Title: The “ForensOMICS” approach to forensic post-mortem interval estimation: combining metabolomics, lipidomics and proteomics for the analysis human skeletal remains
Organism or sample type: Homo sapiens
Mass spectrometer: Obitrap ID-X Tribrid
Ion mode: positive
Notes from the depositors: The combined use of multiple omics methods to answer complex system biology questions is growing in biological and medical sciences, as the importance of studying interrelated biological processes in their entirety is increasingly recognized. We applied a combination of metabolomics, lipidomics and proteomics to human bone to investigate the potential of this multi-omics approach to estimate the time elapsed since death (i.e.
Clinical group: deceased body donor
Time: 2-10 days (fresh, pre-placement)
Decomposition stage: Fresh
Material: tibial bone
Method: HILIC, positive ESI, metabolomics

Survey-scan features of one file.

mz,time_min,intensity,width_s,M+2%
612.5021,6.36,1.1e5,2,-
349.1825,6.36,1.1e5,2,-
556.4398,6.36,1.0e5,2,-
784.4873,6.36,1.0e5,3,-
192.1377,6.36,9.7e4,9,-
640.4015,6.36,9.7e4,2,-
612.7598,6.36,9.6e4,3,-
371.2269,6.36,9.3e4,3,-
511.8275,6.36,8.9e4,3,-
524.4504,6.36,8.9e4,2,-
583.0738,6.36,8.8e4,3,-
866.0956,6.36,8.5e4,3,-
626.3958,6.36,8.5e4,6,-
964.7108,6.36,8.4e4,3,-
524.7069,6.36,7.9e4,3,-
614.4820,6.36,7.5e4,8,-
930.0752,6.36,7.4e4,3,-
848.5126,6.36,6.8e4,3,-
423.7764,6.36,6.7e4,3,-
582.7033,6.36,6.6e4,6,-
757.0338,6.36,6.4e4,6,-
888.1090,6.36,6.4e4,4,-
385.3785,6.36,6.4e4,3,-
666.1287,6.36,6.3e4,6,-
196.1439,6.36,6.2e4,5,-
539.7168,6.36,6.1e4,6,-
716.4353,6.36,5.7e4,5,-
685.5636,6.36,5.5e4,5,-
690.9939,6.36,5.5e4,3,-
627.1000,6.36,5.4e4,10,-
578.7456,6.36,5.4e4,3,-
637.1126,6.36,4.8e4,3,-
713.0073,6.36,4.7e4,3,-
434.2002,6.37,5.4e4,6,-
522.9997,6.41,3.1e5,20,-
581.7009,6.41,2.5e5,13,-
478.9738,6.41,2.3e5,12,-
777.5419,6.41,2.2e5,6,-
596.3763,6.41,2.0e5,13,-
283.1743,6.41,1.9e5,82,-
792.5612,6.41,1.8e5,5,-
555.3518,6.41,1.6e5,9,-
577.8671,6.41,1.4e5,3,-
445.2874,6.41,1.3e5,2,-
734.5196,6.41,1.2e5,12,-
607.4279,6.41,1.1e5,5,-
688.4334,6.41,1.1e5,7,-
467.3002,6.41,1.1e5,11,-
640.5340,6.41,9.6e4,10,-
580.4281,6.41,9.3e4,13,-
684.5602,6.41,9.2e4,12,-
412.2185,6.41,9.0e4,6,-
721.5050,6.41,8.2e4,13,-
820.5107,6.41,7.2e4,15,-
641.0715,6.41,6.7e4,8,-
479.6426,6.41,6.3e4,5,-
929.5730,6.41,6.2e4,3,-
668.9818,6.41,5.9e4,5,-
951.5872,6.41,5.1e4,11,-
569.3048,6.41,4.9e4,5,-
695.5088,6.41,4.9e4,5,-
640.4020,6.42,1.1e5,3,-
582.3698,6.42,1.1e5,16,-
514.3889,6.42,7.4e4,4,-
134.1171,6.42,6.3e4,5,-
627.4349,6.42,5.3e4,3,-
354.1766,6.46,5.0e4,6,-
328.1606,6.47,8.9e4,7,-
199.1184,6.47,8.8e4,5,-
655.4125,6.47,8.3e4,13,-
494.3180,6.47,7.5e4,13,-
712.3284,6.47,6.3e4,5,-
350.1429,6.48,7.1e4,7,-
260.1345,6.50,6.2e4,5,-
144.1014,6.50,5.7e4,7,-
311.1340,6.50,5.3e4,8,-
515.2098,6.52,2.2e5,6,-
864.0363,6.52,9.5e4,16,-
187.1183,6.52,9.4e4,6,-
655.0779,6.52,9.3e4,27,-
538.2855,6.52,6.8e4,4,-
128.0813,6.52,6.7e4,6,-
708.5097,6.52,6.5e4,7,-
269.1123,6.52,6.1e4,5,-
134.0707,6.54,5.8e4,6,-
537.1917,6.54,5.7e4,6,-
669.7536,6.55,5.9e4,10,-
670.4215,6.55,4.8e4,14,-
655.7469,6.55,4.7e4,7,-
240.1010,6.56,8.7e4,5,-
885.5472,6.56,7.9e4,12,-
440.2130,6.56,5.9e4,6,-
684.7627,6.56,5.6e4,8,-
145.0967,6.57,3.2e5,44,-
229.1539,6.57,3.1e5,6,-
173.4595,6.61,1.4e5,7,-
731.9583,6.64,2.9e5,3,-
567.3600,6.64,2.8e5,6,-
841.5216,6.64,2.2e5,2,-
596.7110,6.64,2.2e5,5,-
134.1171,6.64,2.1e5,5,-
863.5339,6.64,2.0e5,2,-
328.2320,6.64,1.9e5,3,-
626.0617,6.64,1.8e5,3,-
479.3083,6.64,1.7e5,6,-
820.0101,6.64,1.6e5,5,-
682.9973,6.64,1.6e5,3,-
710.4466,6.64,1.6e5,4,-
879.6093,6.64,1.5e5,5,-
814.5739,6.64,1.4e5,20,-
640.4026,6.64,1.3e5,2,-
660.9843,6.64,1.3e5,3,-
464.6328,6.64,1.3e5,3,-
754.4731,6.64,1.2e5,3,-
778.5451,6.64,1.2e5,5,-
416.2848,6.64,1.1e5,7,-
491.8747,6.64,1.0e5,3,-
386.2031,6.64,9.2e4,4,-
739.5344,6.64,8.0e4,2,-
422.3831,6.64,7.5e4,3,-
240.1798,6.64,7.5e4,3,-
696.0102,6.64,7.3e4,2,-
612.7589,6.64,7.2e4,9,-
436.3986,6.64,6.2e4,9,-
908.5596,6.64,6.0e4,5,-
217.1056,6.64,5.8e4,8,-
651.4536,6.64,5.5e4,16,-
298.1852,6.64,5.5e4,2,-
886.5502,6.64,5.3e4,19,-
504.3371,6.64,5.3e4,7,-
466.4090,6.64,5.2e4,11,-
815.0758,6.64,5.2e4,11,-
160.1327,6.64,5.1e4,13,-
717.5207,6.64,5.1e4,17,-
735.0210,6.64,5.0e4,16,-
142.0494,6.65,5.2e4,7,-
199.0707,6.66,3.0e5,6,-
189.1228,6.66,1.2e5,5,-
670.0877,6.66,6.4e4,7,-
684.7631,6.66,5.1e4,9,-
114.0546,6.66,5.1e4,7,-
553.3538,6.66,4.9e4,5,-
666.4655,6.66,4.8e4,6,-
171.0759,6.68,8.0e4,6,-
198.0867,6.68,5.9e4,7,-
314.1813,6.69,3.0e5,5,-
261.1550,6.69,1.1e5,6,-
254.0529,6.69,4.8e4,5,-
464.2984,6.70,1.3e5,4,-
749.0363,6.70,1.2e5,4,-
593.0870,6.70,1.1e5,2,-
428.2131,6.70,1.1e5,9,-
563.7358,6.70,9.9e4,6,-
597.3795,6.70,5.6e4,6,-
173.1278,6.76,1.3e5,5,-
118.0970,6.76,1.2e5,4,-
127.0973,6.76,9.3e4,5,-
344.1445,6.76,8.4e4,7,-
343.1605,6.76,7.7e4,5,-
302.1812,6.76,7.0e4,6,-
179.1172,6.76,6.2e4,5,-
124.0865,6.76,5.8e4,18,-
178.1221,6.76,5.5e4,15,-
572.9320,6.76,5.3e4,6,-
585.4428,6.76,4.9e4,9,-
410.7873,6.77,2.9e5,3,-
570.7110,6.77,2.4e5,3,-
428.7976,6.77,2.2e5,3,-
427.8136,6.77,2.0e5,3,-
412.7828,6.77,1.1e5,6,-
487.8099,6.77,9.5e4,4,-
513.8203,6.77,6.4e4,7,-
306.8910,6.77,5.9e4,5,-
587.7374,6.77,5.9e4,7,-
797.4955,6.77,2.6e5,4,-
836.0851,6.77,2.3e5,9,-
173.4587,6.77,1.3e5,7,-
821.5679,6.77,1.3e5,7,-
592.4180,6.77,1.3e5,9,-
836.5864,6.77,1.2e5,5,-
638.9710,6.77,1.1e5,3,-
398.2028,6.77,9.6e4,5,-
784.4875,6.77,8.5e4,5,-
670.0878,6.77,7.9e4,6,-
120.1015,6.77,7.6e4,12,-
327.3805,6.77,5.3e4,10,-
666.1293,6.77,4.8e4,4,-
144.1014,6.78,2.0e5,5,-
245.1600,6.78,1.3e5,5,-
697.4384,6.78,6.0e4,9,-
607.7622,6.78,5.1e4,12,-
173.4614,6.79,1.7e5,5,-
792.5609,6.79,1.6e5,8,-
904.6900,6.79,1.5e5,8,-
568.7332,6.79,8.5e4,2,-
571.2471,6.79,6.5e4,4,-
272.1233,6.79,5.8e4,10,-
430.2639,6.79,5.6e4,5,-
745.4719,6.79,4.9e4,5,-
481.2608,6.79,4.9e4,5,-
548.3634,6.79,4.8e4,8,-
114.0658,6.80,2.6e5,6,-
160.1076,6.80,1.8e5,5,-
460.3110,6.80,8.0e4,6,-
512.4145,6.80,5.7e4,5,-
151.0861,6.81,1.2e5,5,-
822.0696,6.81,1.0e5,7,-
964.7111,6.81,8.9e4,7,-
393.2088,6.81,8.4e4,6,-
504.3371,6.81,7.6e4,6,-
611.7201,6.81,7.6e4,5,-
126.0658,6.81,7.0e4,5,-
540.4456,6.81,6.5e4,6,-
112.0865,6.81,6.2e4,5,-
607.4562,6.81,6.1e4,4,-
844.5835,6.81,6.0e4,4,-
646.9686,6.81,5.5e4,5,-
761.5475,6.81,5.2e4,7,-
760.4625,6.81,4.7e4,8,-
537.1918,6.82,7.7e4,6,-
538.2857,6.84,2.6e5,5,-
173.4585,6.84,2.0e5,4,-
902.1249,6.84,1.2e5,2,-
372.2589,6.84,1.2e5,9,-
269.1124,6.84,1.0e5,5,-
843.5808,6.84,9.9e4,6,-
583.0739,6.84,9.5e4,3,-
475.2179,6.84,7.1e4,5,-
513.2693,6.84,7.0e4,4,-
985.4487,6.84,6.9e4,3,-
379.2486,6.84,6.3e4,2,-
474.2900,6.84,6.1e4,6,-
673.9964,6.84,6.0e4,15,-
437.2348,6.84,5.7e4,7,-
921.6882,6.84,5.2e4,8,-
592.1447,6.84,5.2e4,5,-
284.1704,6.84,4.9e4,16,-
469.8617,6.84,4.9e4,4,-
655.4128,6.85,4.8e4,12,-
154.1082,6.87,1.1e5,6,-
472.7966,6.88,1.3e5,8,-
214.1544,6.88,1.0e5,5,-
451.7890,6.88,7.5e4,7,-
521.7711,6.89,2.2e5,16,-
127.0722,6.91,1.1e5,6,-
412.2185,6.91,5.6e4,5,-
613.3290,6.91,4.8e4,5,-
132.1014,6.92,7.8e4,6,-
492.8153,6.94,3.4e5,7,-
410.7873,6.94,2.6e5,3,-
570.7109,6.94,2.4e5,6,-
470.8105,6.94,2.2e5,7,-
469.7991,6.94,2.2e5,7,-
428.7975,6.94,2.1e5,2,-
427.8136,6.94,1.7e5,3,-
139.9874,6.94,1.5e5,7,-
186.9804,6.94,9.3e4,7,-
412.7829,6.94,9.3e4,2,-
844.0824,6.94,9.2e4,3,-
143.9585,6.94,8.7e4,7,-
157.1079,6.94,8.4e4,5,-
495.7945,6.94,8.2e4,2,-
141.9828,6.94,8.0e4,6,-
487.8096,6.94,7.6e4,3,-
638.6985,6.94,7.4e4,2,-
488.8211,6.94,7.2e4,7,-
430.7929,6.94,6.7e4,3,-
301.8875,6.94,6.6e4,5,-
467.8017,6.94,6.5e4,18,-
490.8177,6.94,6.1e4,6,-
510.8256,6.94,5.5e4,4,-
587.7375,6.95,6.6e4,5,-
286.1752,6.97,6.1e4,6,-
140.9588,6.99,6.1e4,5,-
203.1020,6.99,2.7e5,4,-
288.1657,6.99,2.6e5,4,-
112.0501,6.99,1.3e5,4,-
822.0691,6.99,1.1e5,3,-
479.3084,6.99,1.0e5,4,-
721.5051,6.99,7.1e4,7,-
373.2190,6.99,6.7e4,3,-
524.7069,6.99,5.8e4,7,-
226.1179,6.99,5.1e4,7,-
399.1983,6.99,5.1e4,6,-
483.2552,6.99,4.8e4,5,-
327.1652,6.99,4.8e4,7,-
570.7108,7.02,3.4e5,2,-
139.9874,7.02,2.5e5,2,-
186.9804,7.02,2.3e5,2,-
488.8208,7.02,1.8e5,2,-
143.9585,7.02,1.8e5,2,-
487.8095,7.02,1.5e5,2,-
140.9953,7.02,1.5e5,2,-
306.8911,7.02,1.1e5,4,-
587.7373,7.02,1.1e5,2,-
510.8252,7.02,1.1e5,2,-
451.7887,7.02,1.1e5,2,-
161.9690,7.02,1.0e5,3,-
141.9828,7.02,1.0e5,2,-
132.1127,7.02,9.9e4,5,-
468.8147,7.02,9.1e4,2,-
588.7213,7.02,8.9e4,2,-
687.6377,7.02,8.2e4,2,-
467.8017,7.02,7.5e4,6,-
280.8670,7.02,6.6e4,4,-
142.9907,7.02,6.6e4,3,-
145.9539,7.02,6.3e4,2,-
178.1432,7.03,1.6e5,5,-
146.1171,7.05,1.6e5,6,-
118.0858,7.06,2.2e5,26,-
312.1544,7.06,1.8e5,5,-
197.1391,7.06,1.2e5,6,-
144.0763,7.06,1.2e5,5,-
352.1473,7.06,1.2e5,4,-
668.4802,7.06,1.1e5,3,-
836.5863,7.06,1.1e5,3,-
611.0516,7.06,1.0e5,2,-
616.9578,7.06,9.1e4,3,-
416.2848,7.06,8.8e4,9,-
239.1858,7.06,8.0e4,5,-
375.2235,7.06,6.8e4,5,-
629.4689,7.06,6.6e4,3,-
525.2653,7.06,6.5e4,9,-
106.0494,7.06,5.8e4,5,-
945.6480,7.06,5.5e4,4,-
936.5693,7.06,4.9e4,3,-
685.5640,7.06,4.8e4,4,-
275.1705,7.11,6.8e4,5,-
523.6683,7.12,7.1e4,4,-
329.2286,7.12,5.5e4,5,-
651.4828,7.12,5.4e4,3,-
226.1542,7.14,9.9e4,4,-
217.1539,7.15,5.3e4,5,-
468.8148,7.16,5.2e4,2,-
173.4584,7.18,1.3e5,2,-
408.7869,7.18,7.2e4,3,-
141.9581,7.20,1.2e5,5,-
173.1391,7.20,8.8e4,5,-
182.9845,7.20,7.0e4,8,-
426.2816,7.20,4.8e4,6,-
196.1438,7.24,1.1e5,5,-
425.2138,7.24,9.0e4,5,-
369.1765,7.24,6.6e4,10,-
260.1596,7.24,6.0e4,3,-
453.7841,7.25,3.0e5,2,-
775.4823,7.25,1.7e5,2,-
548.3916,7.25,1.4e5,3,-
410.7872,7.25,1.4e5,2,-
607.0930,7.25,1.0e5,2,-
301.8874,7.25,9.9e4,2,-
687.6376,7.25,8.9e4,5,-
534.0510,7.25,8.1e4,3,-
727.0234,7.25,7.4e4,3,-
863.5341,7.25,6.4e4,3,-
768.5407,7.25,6.1e4,2,-
429.8091,7.25,5.8e4,6,-
715.3181,7.25,5.7e4,4,-
467.8021,7.25,5.5e4,2,-
469.3598,7.25,5.4e4,3,-
181.0252,7.26,6.2e4,4,-
330.1650,7.31,1.9e5,4,-
714.3160,7.31,1.6e5,6,-
277.1208,7.31,1.1e5,2,-
775.4832,7.31,9.8e4,3,-
270.1076,7.31,8.6e4,7,-
312.1544,7.31,7.8e4,5,-
553.0196,7.31,6.1e4,4,-
349.1824,7.31,5.9e4,7,-
666.4211,7.31,5.8e4,4,-
946.0841,7.31,5.4e4,6,-
539.3826,7.31,5.4e4,3,-
725.0183,7.31,5.1e4,6,-
393.2094,7.31,5.0e4,5,-
661.1936,7.31,4.8e4,6,-
670.3510,7.31,4.8e4,3,-
144.9816,7.32,2.2e5,14,-
680.8718,7.32,8.4e4,4,-
621.7686,7.32,7.7e4,2,-
622.4400,7.32,7.6e4,2,-
224.1275,7.32,6.5e4,2,-
680.9875,7.32,5.8e4,9,-
611.7202,7.32,5.6e4,4,-
279.9242,7.32,5.5e4,2,-
572.2311,7.33,1.5e5,5,-
173.4585,7.33,1.1e5,3,-
173.1027,7.37,1.5e5,9,-
595.3076,7.37,5.6e4,6,-
115.0861,7.40,9.5e4,5,-
366.2020,7.41,7.0e4,6,-
258.1440,7.41,5.8e4,5,-
792.5607,7.43,1.1e5,15,-
816.6378,7.43,9.0e4,8,-
523.3340,7.43,8.8e4,5,-
483.3753,7.43,8.0e4,3,-
821.5667,7.43,7.7e4,5,-
111.0913,7.43,6.8e4,16,-
592.7522,7.43,6.6e4,5,-
638.9712,7.43,5.8e4,8,-
313.1496,7.43,5.5e4,6,-
667.4768,7.44,3.1e5,3,-
